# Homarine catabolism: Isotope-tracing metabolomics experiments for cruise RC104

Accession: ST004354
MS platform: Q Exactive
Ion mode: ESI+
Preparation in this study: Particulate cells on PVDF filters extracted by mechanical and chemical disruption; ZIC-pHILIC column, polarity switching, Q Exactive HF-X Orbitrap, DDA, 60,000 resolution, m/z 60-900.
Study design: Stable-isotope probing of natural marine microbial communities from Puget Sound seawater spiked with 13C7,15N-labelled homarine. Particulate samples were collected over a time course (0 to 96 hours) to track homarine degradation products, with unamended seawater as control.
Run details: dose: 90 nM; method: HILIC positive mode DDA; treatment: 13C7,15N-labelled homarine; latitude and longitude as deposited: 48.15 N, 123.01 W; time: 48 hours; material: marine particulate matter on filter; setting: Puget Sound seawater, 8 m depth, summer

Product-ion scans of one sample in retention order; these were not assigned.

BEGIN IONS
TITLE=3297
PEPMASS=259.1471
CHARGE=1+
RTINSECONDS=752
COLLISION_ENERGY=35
63.027 13
74.996 11
84.045 17
122.090 11
151.006 26
212.933 10
212.976 100
218.981 29
230.942 14
235.992 86
END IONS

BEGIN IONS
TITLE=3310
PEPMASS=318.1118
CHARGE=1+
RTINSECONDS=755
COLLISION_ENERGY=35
201.006 8
219.017 11
230.033 6
248.044 47
254.033 31
268.049 13
270.064 21
272.044 17
272.080 19
288.075 19
290.090 79
295.096 78
313.106 100
318.112 18
END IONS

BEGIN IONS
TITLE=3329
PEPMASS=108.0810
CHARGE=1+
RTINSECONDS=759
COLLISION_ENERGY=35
55.719 1
56.474 2
65.039 1
75.256 2
75.305 2
82.150 1
86.161 1
108.081 100
END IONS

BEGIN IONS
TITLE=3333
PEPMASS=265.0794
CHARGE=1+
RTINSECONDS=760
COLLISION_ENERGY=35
60.081 3
104.107 6
182.990 7
201.001 4
215.972 2
224.052 2
242.063 100
260.074 20
265.079 14
END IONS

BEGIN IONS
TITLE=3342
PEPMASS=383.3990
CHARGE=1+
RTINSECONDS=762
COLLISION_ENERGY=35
76.914 51
83.912 48
193.072 47
193.134 72
198.764 51
226.919 86
242.270 45
248.947 53
266.958 100
267.959 61
284.934 46
298.206 44
359.296 48
END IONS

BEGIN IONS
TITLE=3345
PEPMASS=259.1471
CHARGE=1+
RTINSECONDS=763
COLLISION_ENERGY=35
68.973 10
69.047 12
84.045 26
90.116 10
136.817 10
212.962 25
212.976 100
217.159 14
235.992 98
END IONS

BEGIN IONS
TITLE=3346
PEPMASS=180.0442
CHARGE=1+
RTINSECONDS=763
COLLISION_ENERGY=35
116.989 4
134.999 84
153.009 100
158.015 35
176.025 51
END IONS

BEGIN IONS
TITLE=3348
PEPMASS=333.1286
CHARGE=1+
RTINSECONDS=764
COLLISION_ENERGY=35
186.100 11
197.092 5
230.126 7
241.080 3
255.097 6
256.105 3
268.958 4
274.115 4
286.969 10
294.018 2
300.094 3
309.985 2
310.066 5
333.129 100
END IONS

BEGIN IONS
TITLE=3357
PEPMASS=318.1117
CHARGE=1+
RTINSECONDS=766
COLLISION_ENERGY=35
216.824 9
219.017 12
230.033 12
248.044 56
254.033 29
270.064 24
271.992 12
272.044 12
272.080 19
288.075 18
290.090 81
295.096 79
313.107 100
318.112 20
END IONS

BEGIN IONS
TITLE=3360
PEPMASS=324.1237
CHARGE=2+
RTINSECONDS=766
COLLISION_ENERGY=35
112.050 2
162.076 2
212.938 2
227.102 2
256.105 3
262.106 2
274.960 4
276.101 2
285.108 7
294.616 2
301.120 3
309.119 2
324.124 100
333.129 6
END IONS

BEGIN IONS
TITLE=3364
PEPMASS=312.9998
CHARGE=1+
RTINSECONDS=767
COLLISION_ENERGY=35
91.055 100
134.999 24
149.023 33
153.010 26
158.015 51
176.025 60
181.031 20
193.133 14
199.041 34
219.188 41
271.930 14
286.905 18
289.970 18
307.939 22
END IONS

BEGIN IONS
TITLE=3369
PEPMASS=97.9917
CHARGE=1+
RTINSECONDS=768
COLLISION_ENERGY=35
56.965 100
END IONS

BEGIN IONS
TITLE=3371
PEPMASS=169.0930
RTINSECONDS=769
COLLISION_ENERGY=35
76.103 17
81.070 18
83.116 16
102.022 25
104.074 100
111.093 20
122.012 18
122.085 56
123.123 14
146.031 24
152.118 25
154.073 21
164.041 18
END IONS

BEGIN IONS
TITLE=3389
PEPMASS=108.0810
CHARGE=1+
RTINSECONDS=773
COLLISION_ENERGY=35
67.096 2
98.873 2
108.081 100
END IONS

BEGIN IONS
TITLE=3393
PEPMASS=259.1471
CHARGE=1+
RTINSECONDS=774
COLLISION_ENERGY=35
69.099 10
71.986 10
72.034 9
84.081 14
163.986 9
175.112 10
209.968 11
212.961 12
212.976 89
217.158 14
219.892 25
231.173 10
235.992 100
239.238 10
END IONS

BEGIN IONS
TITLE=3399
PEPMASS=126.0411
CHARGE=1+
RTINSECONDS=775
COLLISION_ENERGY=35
51.075 17
84.928 21
84.960 17
85.051 17
85.865 16
101.025 57
102.022 100
102.938 22
103.026 78
119.036 53
120.015 15
120.033 81
121.015 58
121.036 80
END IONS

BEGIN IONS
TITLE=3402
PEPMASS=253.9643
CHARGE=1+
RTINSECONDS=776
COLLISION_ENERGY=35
72.035 4
107.010 4
146.997 5
185.828 5
190.003 8
208.013 13
212.938 100
213.002 6
228.847 4
230.949 92
248.947 34
253.965 19
END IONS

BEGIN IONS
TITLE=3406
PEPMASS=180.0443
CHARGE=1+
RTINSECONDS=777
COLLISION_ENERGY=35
56.966 100
97.992 34
116.002 78
134.012 97
134.999 8
139.018 9
152.023 19
153.009 8
156.981 4
157.029 11
158.015 3
174.992 6
175.038 3
176.025 4
END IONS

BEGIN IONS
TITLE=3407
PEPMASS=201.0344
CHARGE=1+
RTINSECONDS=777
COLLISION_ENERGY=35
58.066 3
98.985 19
136.959 5
136.997 6
139.015 100
154.969 13
155.007 8
160.013 7
172.973 3
172.997 3
176.025 3
178.023 12
195.989 3
196.012 2
END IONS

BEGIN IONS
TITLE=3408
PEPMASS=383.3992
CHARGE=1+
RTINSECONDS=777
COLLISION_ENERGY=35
64.010 31
65.935 29
69.001 27
98.984 48
104.853 30
155.010 69
157.159 34
193.133 47
226.889 27
248.947 45
266.957 100
267.958 48
290.924 36
311.042 37
END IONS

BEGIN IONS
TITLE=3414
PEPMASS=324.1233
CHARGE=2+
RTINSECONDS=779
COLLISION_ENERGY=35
97.029 2
255.098 2
256.105 2
262.106 2
266.957 2
272.603 3
274.960 2
284.604 2
285.108 7
294.618 2
301.104 2
301.121 2
324.124 100
333.129 4
END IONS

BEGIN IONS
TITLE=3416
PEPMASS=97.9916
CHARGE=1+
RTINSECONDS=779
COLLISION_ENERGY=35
56.966 100
END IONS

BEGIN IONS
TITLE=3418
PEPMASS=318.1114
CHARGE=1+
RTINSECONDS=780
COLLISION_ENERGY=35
218.879 12
230.033 12
248.044 45
254.033 23
268.049 10
270.064 21
271.992 11
272.044 17
272.080 16
288.074 21
290.090 83
295.096 75
313.106 100
318.111 18
END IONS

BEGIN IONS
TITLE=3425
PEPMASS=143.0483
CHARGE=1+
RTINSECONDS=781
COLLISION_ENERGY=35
60.951 18
60.958 37
62.991 15
100.112 58
101.079 14
102.022 31
118.035 24
119.988 47
120.033 23
134.947 14
137.998 100
141.004 13
END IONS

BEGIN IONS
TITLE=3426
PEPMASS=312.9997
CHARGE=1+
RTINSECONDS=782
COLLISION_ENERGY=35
91.055 100
134.999 19
149.023 33
153.010 22
158.015 52
176.025 57
181.031 13
199.041 24
226.887 11
286.906 15
289.926 18
289.943 16
289.965 27
304.917 20
END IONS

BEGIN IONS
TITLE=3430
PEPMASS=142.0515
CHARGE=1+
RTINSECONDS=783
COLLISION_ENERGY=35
68.920 25
69.075 20
69.942 16
96.053 25
96.859 18
101.025 33
106.048 23
118.967 23
119.036 30
126.967 22
132.822 19
136.997 100
137.001 34
END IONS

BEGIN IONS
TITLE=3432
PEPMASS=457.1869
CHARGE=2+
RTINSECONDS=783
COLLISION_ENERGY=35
165.102 7
173.627 5
249.124 6
252.978 11
333.129 100
334.134 8
417.182 5
426.186 8
435.427 6
448.181 74
448.682 22
519.245 8
557.159 5
563.235 9
END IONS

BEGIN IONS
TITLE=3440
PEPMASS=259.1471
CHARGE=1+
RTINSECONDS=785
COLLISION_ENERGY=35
52.926 9
81.879 7
184.054 10
191.956 11
194.950 14
209.967 11
212.961 24
212.976 100
217.159 17
221.858 9
235.992 60
END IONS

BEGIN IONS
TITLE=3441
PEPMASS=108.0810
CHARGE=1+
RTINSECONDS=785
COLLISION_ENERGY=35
66.937 2
68.943 1
68.994 2
108.081 100
END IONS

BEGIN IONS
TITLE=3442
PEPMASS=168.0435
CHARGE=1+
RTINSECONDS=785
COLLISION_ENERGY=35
84.012 7
102.022 65
104.001 4
120.033 62
122.012 30
125.038 6
140.022 15
140.034 11
143.048 6
145.009 13
145.028 100
163.020 14
163.038 33
168.043 13
END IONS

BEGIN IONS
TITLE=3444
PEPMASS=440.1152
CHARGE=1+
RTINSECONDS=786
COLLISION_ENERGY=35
82.881 29
85.029 32
95.929 27
98.985 100
105.063 31
203.804 32
216.270 30
224.096 28
276.959 48
278.093 37
296.090 87
297.199 34
356.673 31
END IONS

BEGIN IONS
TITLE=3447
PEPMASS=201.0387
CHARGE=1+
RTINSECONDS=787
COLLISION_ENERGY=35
90.885 4
98.985 16
136.959 9
136.996 10
139.015 100
154.963 4
154.969 21
155.007 11
160.012 12
172.973 6
172.980 6
177.985 5
178.023 21
195.988 9
END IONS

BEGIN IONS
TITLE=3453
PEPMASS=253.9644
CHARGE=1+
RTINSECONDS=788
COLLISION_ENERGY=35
72.080 5
81.891 3
82.090 4
109.877 4
115.966 3
151.833 4
159.854 3
185.979 4
208.013 6
212.938 96
223.790 4
230.949 100
248.946 34
253.965 17
END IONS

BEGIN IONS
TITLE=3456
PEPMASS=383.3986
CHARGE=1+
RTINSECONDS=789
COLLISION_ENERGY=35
62.964 23
112.151 24
193.134 28
213.006 23
226.902 29
248.946 46
266.957 100
282.935 37
354.394 31
END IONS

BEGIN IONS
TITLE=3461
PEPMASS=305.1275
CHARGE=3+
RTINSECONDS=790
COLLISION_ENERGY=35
170.925 9
188.936 8
214.972 22
220.673 8
237.954 14
237.987 4
252.931 13
258.904 11
271.245 4
276.915 10
278.943 7
290.439 4
305.127 100
333.129 4
END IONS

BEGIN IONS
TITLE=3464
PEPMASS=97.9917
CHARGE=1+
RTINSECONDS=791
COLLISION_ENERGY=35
56.966 100
END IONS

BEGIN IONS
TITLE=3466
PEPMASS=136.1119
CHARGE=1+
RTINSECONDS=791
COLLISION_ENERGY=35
121.089 2
136.112 100
END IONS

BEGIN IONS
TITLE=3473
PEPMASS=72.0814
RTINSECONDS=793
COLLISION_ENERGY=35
55.055 14
57.058 4
72.081 100
END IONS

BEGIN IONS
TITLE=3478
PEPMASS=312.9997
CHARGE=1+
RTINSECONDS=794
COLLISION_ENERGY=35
91.055 100
134.999 25
149.023 39
153.009 25
158.015 43
176.025 56
181.031 21
193.133 24
199.041 33
271.929 25
286.906 25
289.941 24
289.964 50
304.916 33
END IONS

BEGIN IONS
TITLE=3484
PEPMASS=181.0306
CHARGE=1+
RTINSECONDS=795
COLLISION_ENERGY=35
116.988 4
134.999 81
153.009 100
158.015 34
176.025 51
181.031 5
END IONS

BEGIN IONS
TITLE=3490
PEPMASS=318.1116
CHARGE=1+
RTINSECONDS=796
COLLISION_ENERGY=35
192.088 21
202.072 22
220.083 67
230.033 15
248.044 44
254.033 28
270.064 18
272.044 13
272.080 16
288.074 20
290.090 78
295.096 69
313.106 100
318.112 18
END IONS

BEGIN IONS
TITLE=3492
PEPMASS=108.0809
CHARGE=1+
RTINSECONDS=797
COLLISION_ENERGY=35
66.087 1
72.890 2
108.081 100
END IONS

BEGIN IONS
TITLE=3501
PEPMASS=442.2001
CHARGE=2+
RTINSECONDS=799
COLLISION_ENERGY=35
69.045 12
72.073 13
196.128 11
219.417 46
223.143 17
270.187 11
304.904 19
333.129 100
334.132 16
378.792 13
411.199 49
411.701 26
433.195 27
563.404 11
END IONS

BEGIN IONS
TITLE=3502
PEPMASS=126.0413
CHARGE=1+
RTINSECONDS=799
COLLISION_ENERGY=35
69.038 17
71.995 17
84.928 18
85.051 20
100.025 17
101.026 47
102.022 100
103.019 17
103.026 91
109.005 87
119.036 55
120.033 79
121.015 67
121.036 51
END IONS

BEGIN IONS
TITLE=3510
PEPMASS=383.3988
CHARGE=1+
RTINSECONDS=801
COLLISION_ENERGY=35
51.054 32
60.976 27
80.998 29
95.913 33
111.107 26
136.167 35
188.930 30
193.134 60
248.947 64
266.957 100
290.923 48
290.940 46
308.937 29
377.719 42
END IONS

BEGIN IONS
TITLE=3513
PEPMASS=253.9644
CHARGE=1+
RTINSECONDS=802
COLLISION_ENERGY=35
51.017 4
52.056 3
155.164 5
166.824 4
175.171 4
181.834 4
212.938 100
230.949 95
242.826 3
248.947 34
253.965 24
END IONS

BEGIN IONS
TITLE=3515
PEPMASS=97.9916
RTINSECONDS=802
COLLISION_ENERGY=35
56.966 100
END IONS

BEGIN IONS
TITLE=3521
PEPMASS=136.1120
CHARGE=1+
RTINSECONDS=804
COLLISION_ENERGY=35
121.089 2
136.112 100
END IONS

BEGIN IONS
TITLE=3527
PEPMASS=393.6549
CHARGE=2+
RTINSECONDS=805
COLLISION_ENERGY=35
150.079 10
163.087 14
165.102 10
186.100 9
209.092 28
217.657 17
217.669 8
245.113 19
274.959 12
333.129 100
384.650 69
385.151 16
393.655 90
436.172 19
END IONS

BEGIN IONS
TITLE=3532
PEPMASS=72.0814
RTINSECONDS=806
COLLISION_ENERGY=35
55.055 15
57.058 6
72.081 100
END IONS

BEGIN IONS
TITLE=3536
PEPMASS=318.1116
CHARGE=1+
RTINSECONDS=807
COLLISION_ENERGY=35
192.088 11
202.072 11
220.083 49
230.033 11
248.044 46
254.033 27
270.064 15
272.044 13
272.079 21
288.075 16
290.090 79
295.096 75
313.106 100
318.112 23
END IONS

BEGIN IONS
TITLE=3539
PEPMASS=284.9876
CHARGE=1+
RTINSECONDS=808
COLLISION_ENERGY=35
50.986 12
128.954 23
132.966 13
150.976 19
173.992 24
194.177 13
195.901 12
203.928 17
216.203 100
241.082 18
259.309 12
259.963 12
261.979 50
270.121 14
END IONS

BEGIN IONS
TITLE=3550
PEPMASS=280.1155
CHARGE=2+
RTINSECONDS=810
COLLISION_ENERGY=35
209.092 2
211.089 3
212.938 9
218.410 3
225.087 3
228.596 4
230.949 8
235.100 3
241.100 4
245.113 4
250.609 6
251.980 11
257.113 4
280.116 100
END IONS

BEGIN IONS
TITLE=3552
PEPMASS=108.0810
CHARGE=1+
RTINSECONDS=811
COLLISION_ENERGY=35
51.041 1
71.085 1
76.989 2
108.081 100
END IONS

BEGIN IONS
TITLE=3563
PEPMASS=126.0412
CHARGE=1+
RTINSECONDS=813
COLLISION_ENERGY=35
53.039 13
72.002 13
72.026 15
72.050 13
84.928 15
101.025 62
102.022 100
103.020 19
103.026 62
109.005 82
119.036 53
120.033 80
121.015 56
121.036 52
END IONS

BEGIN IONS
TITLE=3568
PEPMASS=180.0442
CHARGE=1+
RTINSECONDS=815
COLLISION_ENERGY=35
116.988 5
134.999 86
153.009 100
158.015 33
176.025 50
END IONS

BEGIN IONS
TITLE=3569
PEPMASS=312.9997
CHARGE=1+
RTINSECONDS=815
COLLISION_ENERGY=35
91.055 100
134.999 13
149.023 34
153.009 28
158.015 30
176.026 54
193.133 16
199.041 15
203.889 11
271.930 16
286.907 43
289.940 27
304.916 32
307.937 18
END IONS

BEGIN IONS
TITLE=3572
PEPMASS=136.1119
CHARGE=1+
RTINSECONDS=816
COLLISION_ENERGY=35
121.089 2
136.112 100
END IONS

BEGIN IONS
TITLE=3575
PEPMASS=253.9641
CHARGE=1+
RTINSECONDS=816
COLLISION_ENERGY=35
58.019 3
90.074 3
112.976 3
184.901 3
204.174 4
212.938 100
230.949 97
248.946 35
253.965 21
END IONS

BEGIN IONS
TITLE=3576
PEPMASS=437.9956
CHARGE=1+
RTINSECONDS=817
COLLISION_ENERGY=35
117.077 25
148.066 28
211.915 25
239.214 25
265.748 31
270.314 28
274.960 100
279.944 25
383.292 29
END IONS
